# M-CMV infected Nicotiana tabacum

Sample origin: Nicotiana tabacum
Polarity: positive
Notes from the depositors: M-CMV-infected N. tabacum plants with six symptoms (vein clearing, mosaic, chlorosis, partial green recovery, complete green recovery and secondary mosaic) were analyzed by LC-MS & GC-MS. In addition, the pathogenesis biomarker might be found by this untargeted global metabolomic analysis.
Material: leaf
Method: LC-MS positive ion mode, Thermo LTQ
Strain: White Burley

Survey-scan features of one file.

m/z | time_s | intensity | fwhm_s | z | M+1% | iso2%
195.1 | 205 | 8.0e4 | 14 | - | - | -
473.6 | 205 | 9.5e4 | 3 | 1 | 38 | 10
298.1 | 206 | 8.7e4 | 2 | 1 | 15 | 22
151.1 | 207 | 1.4e6 | 2 | 1 | 15 | -
150.2 | 207 | 1.2e5 | 3 | - | - | -
95.6 | 210 | 3.5e5 | 8 | - | - | -
389.4 | 213 | 7.2e5 | 2 | - | - | -
390.4 | 213 | 4.0e5 | 2 | 1 | 37 | 9
569.6 | 213 | 8.7e4 | 2 | - | - | -
105.8 | 213 | 1.2e5 | 21 | 1 | 14 | -
218.2 | 214 | 1.5e6 | 2 | 1 | 13 | -
166.1 | 215 | 8.4e4 | 2 | - | - | -
377.4 | 215 | 3.8e5 | 3 | - | - | -
384.0 | 215 | 3.3e5 | 2 | 1 | 31 | -
378.9 | 215 | 2.0e5 | 2 | 1 | 39 | -
447.0 | 215 | 7.5e4 | 2 | - | - | -
612.0 | 215 | 7.3e4 | 2 | 1 | 50 | -
198.0 | 216 | 2.6e7 | 2 | - | - | -
199.0 | 216 | 7.2e6 | 2 | 1 | 12 | 2
181.2 | 216 | 5.7e6 | 2 | - | - | -
203.1 | 216 | 3.4e6 | 2 | - | - | -
182.2 | 216 | 1.8e6 | 2 | 1 | 13 | 3
204.1 | 216 | 1.0e6 | 2 | 1 | 16 | -
136.1 | 216 | 2.0e5 | 4 | - | - | -
360.8 | 216 | 1.7e5 | 2 | - | - | -
382.4 | 216 | 1.6e5 | 3 | - | - | -
361.9 | 216 | 9.8e4 | 2 | - | - | -
596.2 | 216 | 9.3e4 | 2 | 1 | 54 | -
234.9 | 216 | 8.1e4 | 2 | - | - | -
233.0 | 216 | 7.4e4 | 2 | - | - | -
180.2 | 216 | 1.1e6 | 2 | - | - | -
383.0 | 216 | 7.6e5 | 2 | - | - | -
135.1 | 216 | 6.3e5 | 4 | - | - | -
151.1 | 216 | 3.0e5 | 4 | - | - | -
179.3 | 216 | 1.4e5 | 2 | - | - | -
611.0 | 216 | 1.0e5 | 3 | - | - | -
376.5 | 216 | 9.6e4 | 2 | - | - | -
202.1 | 217 | 2.7e5 | 3 | - | - | -
446.0 | 217 | 1.1e5 | 3 | - | - | -
134.1 | 217 | 9.5e4 | 3 | - | - | -
262.3 | 218 | 5.5e5 | 2 | 1 | 17 | 3
96.0 | 219 | 1.2e6 | 9 | - | - | -
174.1 | 219 | 8.4e4 | 2 | 1 | 21 | -
322.2 | 220 | 8.0e4 | 2 | 1 | 20 | -
519.3 | 221 | 7.6e4 | 3 | 1 | 30 | -
306.4 | 222 | 7.4e4 | 2 | 1 | 31 | 13
371.0 | 225 | 1.9e5 | 2 | 1 | 23 | 4
393.3 | 225 | 1.0e5 | 2 | 1 | 22 | -
522.4 | 226 | 3.8e5 | 2 | - | - | -
523.4 | 226 | 2.9e5 | 2 | 1 | 39 | 14
95.6 | 226 | 4.4e5 | 8 | - | - | -
239.1 | 226 | 1.0e5 | 2 | 1 | 23 | -
521.5 | 226 | 7.5e4 | 2 | - | - | -
280.1 | 228 | 1.4e5 | 3 | - | - | -
84.0 | 229 | 1.7e5 | 34 | - | - | -
316.0 | 229 | 1.6e5 | 2 | 1 | 26 | 10
321.2 | 229 | 8.6e4 | 2 | 1 | 23 | -
151.1 | 229 | 2.7e5 | 2 | - | - | -
150.1 | 230 | 1.0e6 | 2 | - | - | -
182.0 | 230 | 1.9e5 | 2 | - | - | -
166.9 | 230 | 1.8e5 | 2 | - | - | -
172.0 | 230 | 1.2e5 | 2 | - | - | -
299.0 | 230 | 8.8e4 | 2 | - | - | -
149.2 | 230 | 7.3e4 | 3 | - | - | -
180.0 | 231 | 5.2e5 | 2 | - | - | -
185.2 | 231 | 8.4e4 | 3 | - | - | -
163.1 | 231 | 5.6e5 | 35 | - | - | -
304.1 | 231 | 1.0e5 | 34 | - | - | -
378.2 | 232 | 9.0e4 | 2 | - | - | -
377.2 | 232 | 7.1e4 | 2 | - | - | -
388.0 | 232 | 7.3e4 | 2 | - | - | -
96.0 | 234 | 1.0e6 | 8 | - | - | -
473.9 | 234 | 2.5e5 | 2 | 1 | 27 | -
457.1 | 234 | 2.4e5 | 2 | 1 | 21 | 7
479.3 | 234 | 1.4e5 | 2 | 1 | 24 | 12
194.1 | 235 | 3.2e5 | 2 | - | - | -
227.9 | 236 | 3.1e5 | 2 | 1 | 16 | -
233.1 | 236 | 1.6e5 | 2 | - | - | -
115.9 | 237 | 1.3e5 | 34 | - | - | -
95.6 | 237 | 4.2e5 | 6 | - | - | -
206.1 | 238 | 1.7e5 | 2 | 1 | 15 | 15
96.1 | 239 | 2.0e6 | 3 | - | - | -
303.4 | 239 | 7.9e4 | 3 | - | - | -
319.1 | 240 | 2.8e5 | 2 | - | - | -
324.3 | 240 | 2.2e5 | 2 | - | - | -
301.2 | 240 | 2.2e5 | 2 | - | - | -
320.1 | 240 | 1.9e5 | 2 | 1 | 34 | 11
318.4 | 240 | 1.7e5 | 2 | - | - | -
302.2 | 240 | 1.4e5 | 2 | - | - | -
325.3 | 240 | 1.1e5 | 2 | - | - | -
626.2 | 240 | 1.0e5 | 2 | 1 | 47 | 24
625.2 | 240 | 9.7e4 | 2 | - | - | -
195.0 | 240 | 4.6e5 | 2 | - | - | -
211.9 | 240 | 1.6e5 | 2 | 1 | 22 | -
221.9 | 241 | 4.1e5 | 3 | 1 | 12 | -
190.0 | 241 | 3.4e5 | 3 | 1 | 13 | -
227.1 | 241 | 2.4e5 | 3 | - | - | -
172.2 | 241 | 1.6e5 | 3 | - | - | -
204.1 | 241 | 1.1e5 | 3 | - | - | -
173.1 | 241 | 9.2e4 | 4 | - | - | -
282.1 | 241 | 7.4e4 | 2 | - | - | -
224.1 | 242 | 7.8e4 | 3 | - | - | -
225.1 | 242 | 7.4e4 | 2 | - | - | -
96.7 | 244 | 4.4e6 | 139 | - | - | -
93.0 | 245 | 1.6e5 | 90 | - | - | -
164.1 | 245 | 9.1e4 | 36 | - | - | -
97.8 | 248 | 1.7e5 | 90 | - | - | -
95.6 | 250 | 4.2e5 | 12 | - | - | -
294.0 | 250 | 1.7e5 | 2 | - | - | -
553.7 | 251 | 1.4e5 | 2 | 1 | 44 | 24
278.2 | 251 | 1.1e7 | 2 | 1 | 24 | 2
591.1 | 251 | 2.9e5 | 2 | 1 | 42 | -
348.1 | 251 | 1.6e5 | 2 | 1 | 15 | 5
593.2 | 251 | 9.7e4 | 2 | 1 | 29 | 16
342.2 | 253 | 1.3e5 | 2 | 1 | 31 | -
212.0 | 253 | 2.3e6 | 2 | 1 | 24 | 4
195.1 | 253 | 2.5e5 | 2 | - | - | -
217.1 | 253 | 1.1e5 | 2 | - | - | -
450.3 | 257 | 8.1e5 | 2 | 1 | 21 | 5
455.4 | 257 | 6.7e5 | 2 | 1 | 20 | 5
95.6 | 257 | 3.4e5 | 9 | - | - | -
246.3 | 259 | 8.0e5 | 2 | 1 | 17 | 2
318.1 | 259 | 1.1e5 | 2 | 1 | 19 | -
290.4 | 260 | 3.2e5 | 2 | 1 | 19 | -
488.1 | 260 | 1.2e5 | 2 | 1 | 19 | -
359.3 | 261 | 1.2e5 | 2 | 1 | 30 | -
357.3 | 262 | 8.1e4 | 2 | 1 | 31 | -
372.1 | 262 | 1.2e5 | 2 | 1 | 21 | -
807.4 | 267 | 1.1e5 | 2 | 1 | 38 | 11
347.3 | 271 | 9.4e4 | 2 | - | - | -
523.4 | 272 | 7.2e4 | 2 | - | - | -
96.1 | 272 | 1.0e6 | 11 | - | - | -
403.3 | 272 | 1.1e5 | 2 | 1 | 29 | 12
212.1 | 272 | 1.0e5 | 2 | - | - | -
374.1 | 273 | 1.0e5 | 3 | 1 | 24 | 9
453.4 | 274 | 7.5e4 | 2 | 1 | 34 | 23
470.2 | 274 | 1.8e6 | 2 | 1 | 23 | 6
394.3 | 274 | 6.4e5 | 2 | 1 | 25 | 5
475.3 | 274 | 6.0e5 | 2 | 1 | 24 | 9
399.3 | 274 | 2.9e5 | 2 | 1 | 20 | 4
105.9 | 274 | 9.4e4 | 47 | - | - | -
293.2 | 276 | 9.2e4 | 2 | 1 | 23 | -
288.1 | 276 | 1.3e5 | 2 | 1 | 29 | -
805.4 | 276 | 1.3e5 | 3 | 1 | 37 | -
227.1 | 277 | 3.3e6 | 2 | 1 | 14 | 1
232.1 | 277 | 1.7e5 | 2 | 1 | 23 | -
805.1 | 277 | 8.3e4 | 3 | 1 | 55 | -
226.1 | 277 | 9.8e6 | 2 | - | - | -
209.2 | 277 | 1.3e6 | 2 | - | - | -
433.7 | 277 | 1.0e6 | 2 | 1 | 39 | 8
231.2 | 277 | 5.8e5 | 2 | - | - | -
208.3 | 277 | 4.2e5 | 2 | - | - | -
210.2 | 277 | 3.7e5 | 2 | 1 | 16 | -
224.5 | 277 | 1.7e5 | 3 | - | - | -
432.3 | 277 | 1.5e5 | 2 | - | - | -
439.1 | 277 | 1.3e5 | 2 | - | - | -
225.1 | 278 | 8.1e5 | 3 | - | - | -
490.2 | 279 | 6.1e5 | 2 | 1 | 26 | 6
495.3 | 279 | 1.2e5 | 2 | 1 | 23 | 6
390.2 | 279 | 1.1e5 | 2 | - | - | -
389.2 | 279 | 1.0e5 | 2 | - | - | -
502.2 | 279 | 8.9e4 | 2 | 1 | 34 | -
256.0 | 279 | 7.9e4 | 2 | 1 | 30 | -
331.1 | 280 | 6.9e5 | 2 | - | - | -
332.1 | 280 | 3.7e5 | 2 | 1 | 30 | 7
336.4 | 280 | 1.6e5 | 2 | - | - | -
330.3 | 280 | 1.3e5 | 3 | - | - | -
315.3 | 280 | 1.3e5 | 2 | 1 | 27 | -
269.3 | 280 | 9.2e4 | 2 | 1 | 30 | 19
337.3 | 280 | 7.1e4 | 2 | - | - | -
314.2 | 281 | 1.9e5 | 2 | - | - | -
268.3 | 281 | 1.7e5 | 2 | - | - | -
223.0 | 284 | 1.1e5 | 3 | - | - | -
304.2 | 285 | 9.6e4 | 12 | - | - | -
502.2 | 285 | 1.1e5 | 2 | 1 | 43 | -
507.5 | 285 | 7.8e4 | 2 | 1 | 38 | -
221.1 | 286 | 1.1e5 | 2 | 1 | 23 | -
216.0 | 286 | 4.2e5 | 2 | 1 | 15 | 6
805.4 | 286 | 2.9e5 | 2 | 1 | 51 | 15
199.1 | 286 | 2.3e5 | 2 | - | - | -
827.4 | 286 | 8.6e4 | 2 | 1 | 54 | 20
95.6 | 286 | 3.4e5 | 9 | - | - | -
288.4 | 287 | 1.5e5 | 5 | - | - | -
274.4 | 288 | 3.0e6 | 2 | 1 | 18 | 2
318.4 | 289 | 9.6e5 | 2 | 1 | 23 | 3
362.5 | 289 | 1.5e5 | 2 | 1 | 26 | 6
346.1 | 289 | 3.1e6 | 2 | 1 | 19 | 3
351.3 | 289 | 8.9e5 | 2 | 1 | 18 | 2
673.3 | 289 | 2.5e5 | 2 | - | - | -
674.0 | 289 | 2.5e5 | 2 | - | - | -
680.2 | 289 | 2.4e5 | 2 | 1 | 15 | -
213.1 | 289 | 1.3e5 | 2 | - | - | -
311.2 | 289 | 1.1e5 | 2 | 1 | 26 | -
293.3 | 289 | 8.3e4 | 2 | 1 | 24 | -
158.2 | 290 | 2.1e5 | 2 | - | - | -
214.3 | 290 | 7.8e4 | 2 | - | - | -
310.3 | 290 | 7.7e4 | 2 | - | - | -
244.2 | 291 | 4.3e5 | 2 | 1 | 27 | 4
230.3 | 291 | 2.8e5 | 2 | 1 | 20 | -
266.2 | 291 | 1.4e5 | 2 | 1 | 21 | 20
240.2 | 291 | 1.2e5 | 2 | 1 | 24 | -
186.3 | 292 | 6.2e5 | 2 | 1 | 16 | -
288.4 | 292 | 6.1e5 | 2 | 1 | 20 | 12
228.2 | 293 | 3.5e5 | 2 | 1 | 16 | -
282.3 | 293 | 1.7e5 | 2 | 1 | 22 | -
96.0 | 293 | 8.1e5 | 3 | - | - | -
244.3 | 294 | 7.7e4 | 2 | - | - | -
288.4 | 295 | 1.1e6 | 1 | 1 | 20 | 3
345.4 | 295 | 8.1e4 | 2 | - | - | -
393.4 | 296 | 2.7e5 | 3 | 1 | 25 | 13
404.1 | 297 | 7.4e5 | 2 | 1 | 33 | 5
388.0 | 297 | 1.4e5 | 3 | 1 | 19 | -
291.3 | 297 | 1.1e5 | 2 | 1 | 23 | -
244.3 | 297 | 9.4e4 | 2 | - | - | -
682.5 | 297 | 9.2e4 | 1 | - | - | -
348.2 | 297 | 1.7e6 | 2 | 1 | 18 | 3
353.4 | 297 | 5.6e5 | 2 | 1 | 23 | 6
683.2 | 297 | 1.8e5 | 2 | 1 | 36 | 15
409.3 | 297 | 1.4e5 | 2 | 1 | 32 | 9
213.0 | 297 | 1.0e5 | 2 | 1 | 16 | -
739.1 | 297 | 9.0e4 | 2 | - | - | -
371.2 | 298 | 1.4e5 | 2 | - | - | -
225.3 | 298 | 1.1e5 | 2 | - | - | -
302.5 | 299 | 1.2e6 | 1 | 1 | 22 | -
346.5 | 299 | 4.1e5 | 2 | - | - | -
347.6 | 299 | 1.9e5 | 2 | - | - | -
390.7 | 299 | 8.2e4 | 1 | - | - | -
183.1 | 301 | 7.3e4 | 2 | - | - | -
316.5 | 301 | 1.1e6 | 2 | 1 | 21 | -
95.6 | 301 | 2.7e5 | 20 | - | - | -
356.1 | 302 | 2.5e5 | 3 | 1 | 26 | -
244.1 | 302 | 7.2e4 | 2 | - | - | -
361.4 | 303 | 2.1e5 | 3 | 1 | 25 | -
311.2 | 303 | 2.0e5 | 2 | - | - | -
318.4 | 303 | 1.6e5 | 2 | 1 | 25 | -
355.5 | 303 | 7.2e4 | 3 | - | - | -
360.1 | 303 | 3.6e5 | 2 | - | - | -
365.4 | 303 | 1.9e5 | 2 | 1 | 15 | -
330.5 | 304 | 4.3e5 | 2 | 1 | 27 | -
374.5 | 304 | 1.6e5 | 3 | 1 | 31 | -
284.4 | 304 | 1.1e5 | 2 | - | - | -
328.2 | 304 | 3.5e5 | 2 | 1 | 19 | -
333.4 | 304 | 1.3e5 | 3 | - | - | -
631.4 | 305 | 2.4e5 | 2 | 1 | 34 | 7
626.3 | 305 | 1.7e5 | 2 | 1 | 41 | -
362.2 | 307 | 1.6e5 | 2 | 1 | 16 | -
367.4 | 307 | 7.7e4 | 3 | 1 | 34 | -
332.1 | 307 | 1.0e6 | 1 | 1 | 20 | 3
337.3 | 307 | 5.4e5 | 2 | 1 | 26 | -
650.9 | 307 | 1.8e5 | 1 | - | - | -
436.3 | 307 | 8.2e4 | 2 | - | - | -
432.1 | 308 | 2.2e6 | 2 | 1 | 25 | 4
437.4 | 308 | 5.0e5 | 2 | 1 | 26 | 6
431.4 | 308 | 2.1e5 | 2 | - | - | -
846.0 | 308 | 1.0e5 | 1 | - | - | -
852.1 | 308 | 9.2e4 | 2 | 1 | 36 | -
294.1 | 308 | 8.4e4 | 2 | - | - | -
752.0 | 308 | 7.3e4 | 2 | - | - | -
248.1 | 308 | 1.5e5 | 2 | - | - | -
851.3 | 308 | 7.8e4 | 4 | - | - | -
343.4 | 309 | 1.6e5 | 2 | - | - | -
330.3 | 309 | 1.6e5 | 2 | 1 | 36 | -
303.4 | 309 | 1.4e5 | 2 | - | - | -
673.4 | 309 | 8.3e4 | 2 | 1 | 40 | 12
217.1 | 309 | 8.2e4 | 2 | - | - | -
234.1 | 309 | 8.1e4 | 2 | - | - | -
239.2 | 309 | 7.7e4 | 2 | 1 | 21 | -
335.4 | 309 | 7.2e4 | 2 | 1 | 29 | -
645.5 | 310 | 6.5e5 | 2 | 1 | 30 | 8
640.2 | 310 | 5.3e5 | 2 | 1 | 30 | 9
328.2 | 311 | 1.2e5 | 3 | 1 | 28 | -
287.2 | 311 | 1.1e5 | 2 | - | - | -
305.2 | 311 | 7.6e4 | 2 | - | - | -
96.0 | 312 | 3.9e5 | 4 | - | - | -
464.2 | 312 | 8.1e4 | 2 | 1 | 30 | -
294.3 | 312 | 7.3e4 | 2 | - | - | -
687.5 | 312 | 1.5e5 | 2 | 1 | 37 | 11
244.0 | 313 | 4.5e5 | 3 | 1 | 17 | -
370.1 | 313 | 1.0e5 | 3 | 1 | 31 | -
249.3 | 313 | 8.8e4 | 3 | - | - | -
591.5 | 313 | 1.1e5 | 2 | 1 | 36 | 14
654.2 | 313 | 5.5e5 | 2 | 1 | 27 | 8
659.5 | 313 | 4.8e5 | 2 | 1 | 43 | -
345.5 | 314 | 2.2e5 | 2 | - | - | -
322.4 | 314 | 1.8e5 | 2 | - | - | -
377.4 | 314 | 1.4e5 | 2 | - | - | -
324.4 | 315 | 9.6e6 | 1 | 1 | 24 | 3
323.6 | 315 | 2.0e6 | 1 | - | - | -
346.4 | 315 | 1.4e6 | 2 | 1 | 21 | 4
647.4 | 315 | 1.2e6 | 1 | 1 | 48 | 11
669.4 | 315 | 7.7e5 | 1 | 1 | 44 | -
646.5 | 315 | 6.1e5 | 1 | - | - | -
668.5 | 315 | 3.6e5 | 1 | - | - | -
661.3 | 315 | 2.8e5 | 1 | - | - | -
645.6 | 315 | 1.8e5 | 2 | - | - | -
682.5 | 315 | 1.5e5 | 2 | - | - | -
378.0 | 315 | 1.3e5 | 2 | 1 | 33 | -
330.2 | 315 | 9.3e4 | 2 | - | - | -
683.4 | 315 | 2.8e5 | 2 | 1 | 53 | -
296.2 | 315 | 1.9e5 | 1 | 1 | 21 | -
294.1 | 315 | 7.8e4 | 2 | - | - | -
235.3 | 316 | 1.2e5 | 2 | 1 | 23 | -
671.6 | 316 | 1.0e5 | 2 | 1 | 40 | -
341.3 | 316 | 8.0e4 | 2 | - | - | -
338.5 | 317 | 1.1e6 | 4 | 1 | 27 | -
675.4 | 317 | 3.5e5 | 3 | 1 | 47 | 10
249.3 | 317 | 1.4e5 | 2 | - | - | -
697.1 | 317 | 3.3e5 | 3 | 1 | 36 | -
355.1 | 318 | 1.7e5 | 5 | 1 | 23 | -
701.6 | 318 | 1.3e5 | 3 | 1 | 37 | -
674.8 | 318 | 9.2e4 | 3 | - | - | -
360.3 | 318 | 1.2e6 | 2 | 1 | 20 | 4
365.3 | 318 | 4.3e5 | 2 | 1 | 26 | 7
706.9 | 318 | 1.1e5 | 1 | - | - | -
279.1 | 319 | 5.6e6 | 3 | 1 | 18 | 2
579.0 | 319 | 1.6e6 | 2 | 1 | 34 | 5
301.3 | 319 | 1.2e6 | 3 | 1 | 20 | -
573.5 | 319 | 1.2e6 | 2 | 1 | 17 | 6
578.3 | 319 | 1.9e5 | 2 | - | - | -
294.2 | 319 | 8.3e4 | 3 | - | - | -
509.5 | 320 | 1.5e5 | 2 | 1 | 19 | -
504.2 | 320 | 1.3e5 | 2 | 1 | 29 | -
297.0 | 320 | 8.6e4 | 3 | - | - | -
577.6 | 320 | 7.4e4 | 3 | - | - | -
329.5 | 320 | 1.0e5 | 2 | 1 | 36 | -
572.3 | 321 | 2.0e5 | 2 | - | - | -
289.2 | 321 | 1.7e5 | 2 | - | - | -
271.4 | 321 | 1.6e5 | 2 | - | - | -
295.3 | 321 | 1.9e5 | 3 | - | - | -
554.8 | 321 | 1.7e5 | 3 | - | - | -
399.4 | 321 | 1.4e5 | 2 | 1 | 23 | -
423.3 | 323 | 7.7e4 | 3 | 1 | 31 | -
794.9 | 323 | 7.5e4 | 3 | 1 | 51 | -
404.2 | 323 | 3.2e5 | 3 | 1 | 27 | 5
409.5 | 323 | 1.7e5 | 3 | 1 | 24 | 8
288.4 | 323 | 1.4e5 | 2 | - | - | -
699.6 | 323 | 4.0e5 | 2 | - | - | -
694.2 | 323 | 2.0e5 | 1 | 1 | 28 | -
310.2 | 323 | 1.4e5 | 2 | 1 | 28 | -
295.5 | 324 | 1.2e5 | 3 | - | - | -
290.2 | 324 | 8.0e5 | 2 | 1 | 19 | 3
880.4 | 324 | 8.0e4 | 9 | 1 | 48 | -
289.3 | 325 | 2.0e6 | 2 | - | - | -
329.4 | 325 | 1.0e6 | 2 | 1 | 21 | -
635.2 | 325 | 9.5e5 | 2 | 1 | 21 | 6
271.3 | 325 | 6.4e5 | 2 | 1 | 24 | 10
303.3 | 325 | 2.2e5 | 3 | - | - | -
559.6 | 325 | 1.2e5 | 2 | 1 | 35 | -
403.0 | 325 | 8.7e4 | 3 | - | - | -
879.9 | 325 | 7.3e4 | 9 | - | - | -
324.1 | 325 | 2.6e6 | 2 | 1 | 22 | 3
323.4 | 325 | 4.7e5 | 2 | - | - | -
306.1 | 325 | 4.6e5 | 2 | 1 | 22 | -
628.8 | 325 | 7.8e4 | 3 | - | - | -
309.3 | 326 | 1.8e5 | 2 | - | - | -
304.2 | 326 | 1.2e6 | 1 | 1 | 20 | -
537.5 | 327 | 8.7e4 | 3 | 1 | 41 | -
937.8 | 328 | 1.9e5 | 5 | 1 | 58 | -
268.2 | 328 | 9.5e4 | 1 | 1 | 24 | -
932.4 | 328 | 8.7e4 | 5 | 1 | 53 | 30
316.2 | 329 | 1.3e5 | 3 | 1 | 26 | -
289.3 | 329 | 9.4e5 | 2 | 1 | 23 | 3
306.0 | 329 | 7.1e5 | 2 | 1 | 24 | 3
329.4 | 329 | 6.4e5 | 2 | 1 | 24 | 6
635.3 | 329 | 5.3e5 | 2 | 1 | 41 | 10
271.3 | 329 | 3.9e5 | 2 | 1 | 24 | -
323.4 | 329 | 1.4e5 | 2 | - | - | -
324.2 | 329 | 1.2e5 | 2 | - | - | -
559.5 | 329 | 8.2e4 | 1 | - | - | -
305.3 | 329 | 1.1e5 | 2 | - | - | -
520.5 | 331 | 7.8e4 | 1 | - | - | -
379.2 | 331 | 2.7e5 | 2 | 1 | 23 | 5
654.2 | 331 | 1.5e5 | 2 | 1 | 36 | -
445.5 | 331 | 1.3e5 | 2 | 1 | 26 | -
423.3 | 332 | 3.3e5 | 2 | 1 | 30 | 6
324.1 | 332 | 3.3e5 | 2 | 1 | 22 | -
329.4 | 332 | 1.2e5 | 2 | 1 | 24 | -
271.3 | 332 | 8.7e4 | 2 | - | - | -
769.7 | 333 | 1.2e6 | 3 | 1 | 49 | 14
520.6 | 333 | 7.4e4 | 2 | 1 | 31 | 15
764.4 | 333 | 1.4e6 | 3 | 1 | 42 | 14
320.2 | 335 | 2.9e5 | 2 | 1 | 18 | -
332.3 | 336 | 1.7e5 | 1 | 1 | 20 | -
329.4 | 336 | 9.2e4 | 2 | - | - | -
907.6 | 337 | 9.7e5 | 2 | 1 | 54 | 25
122.8 | 337 | 9.6e4 | 3 | - | - | -
871.8 | 337 | 3.0e6 | 4 | 1 | 61 | 19
885.7 | 337 | 1.4e6 | 7 | 1 | 66 | -
893.7 | 337 | 9.6e5 | 2 | 1 | 63 | 18
90.9 | 337 | 2.1e5 | 2 | - | - | -
518.5 | 337 | 1.9e5 | 1 | - | - | -
721.8 | 337 | 1.2e5 | 2 | 1 | 42 | 19
259.3 | 337 | 9.9e4 | 2 | 1 | 18 | -
327.3 | 337 | 9.2e4 | 2 | - | - | -
496.5 | 338 | 2.2e5 | 2 | 1 | 26 | 8
444.2 | 339 | 1.4e5 | 1 | 1 | 27 | 8
959.8 | 339 | 2.2e6 | 3 | 1 | 53 | 18
954.5 | 340 | 8.9e5 | 3 | 1 | 59 | 18
953.8 | 340 | 1.6e5 | 4 | - | - | -
444.4 | 340 | 1.5e5 | 2 | 1 | 25 | 8
